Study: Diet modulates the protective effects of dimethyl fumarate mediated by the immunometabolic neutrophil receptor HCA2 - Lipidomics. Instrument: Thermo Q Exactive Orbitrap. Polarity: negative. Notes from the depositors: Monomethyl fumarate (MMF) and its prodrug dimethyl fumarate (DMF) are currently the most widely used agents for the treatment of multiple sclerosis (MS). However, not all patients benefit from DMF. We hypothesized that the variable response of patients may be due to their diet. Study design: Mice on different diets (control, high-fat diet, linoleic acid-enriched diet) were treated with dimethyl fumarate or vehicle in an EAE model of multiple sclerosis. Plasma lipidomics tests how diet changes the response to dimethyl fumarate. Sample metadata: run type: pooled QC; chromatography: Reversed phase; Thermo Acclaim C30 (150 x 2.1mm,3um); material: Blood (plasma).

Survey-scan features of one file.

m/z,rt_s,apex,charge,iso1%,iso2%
798.5518,2000,6.4e4,1,63,-
826.5836,2000,5.5e4,-,-,-
854.6150,2000,4.3e4,1,50,-
676.3974,2001,2.3e5,-,-,-
1037.8261,2003,3.4e4,-,-,-
581.8716,2032,4.0e4,-,-,-
666.3687,2043,9.2e4,-,-,-
733.4634,2043,6.1e4,-,-,-
704.4288,2052,1.8e5,-,-,-
677.4004,2052,1.1e5,-,-,-
585.8662,2052,9.9e4,-,-,-
420.8416,2052,9.9e4,-,-,-
760.4915,2052,9.9e4,-,-,-
700.4785,2052,7.6e4,-,-,-
514.8007,2052,7.5e4,-,-,-
500.7852,2052,6.9e4,-,-,-
366.9059,2052,6.2e4,1,28,-
670.7320,2052,5.2e4,-,-,-
502.8456,2052,4.8e4,-,-,-
667.3718,2052,4.3e4,-,-,-
674.7259,2052,4.1e4,-,-,-
707.8243,2052,3.9e4,-,-,-
556.8168,2052,3.6e4,-,-,-
823.7360,2056,3.7e4,-,-,-
702.8775,2076,3.6e4,-,-,-
1066.8093,2080,3.4e4,-,-,-
901.8518,2084,3.4e4,-,-,-
722.4314,2103,5.0e4,-,-,-
684.7477,2107,4.5e4,-,-,-
434.8935,2123,3.8e4,-,-,-
894.8434,2130,3.5e4,-,-,-
428.0700,2148,6.2e4,-,-,-
771.5235,2151,5.3e4,-,-,-
553.8403,2151,4.9e4,-,-,-
521.8925,2151,3.6e4,-,-,-
707.4296,2151,3.5e4,-,-,-
695.4030,2151,3.4e4,-,-,-
639.8373,2151,3.4e4,-,-,-
1565.9632,2169,1.2e5,1,32,-
732.4603,2169,1.2e5,-,-,-
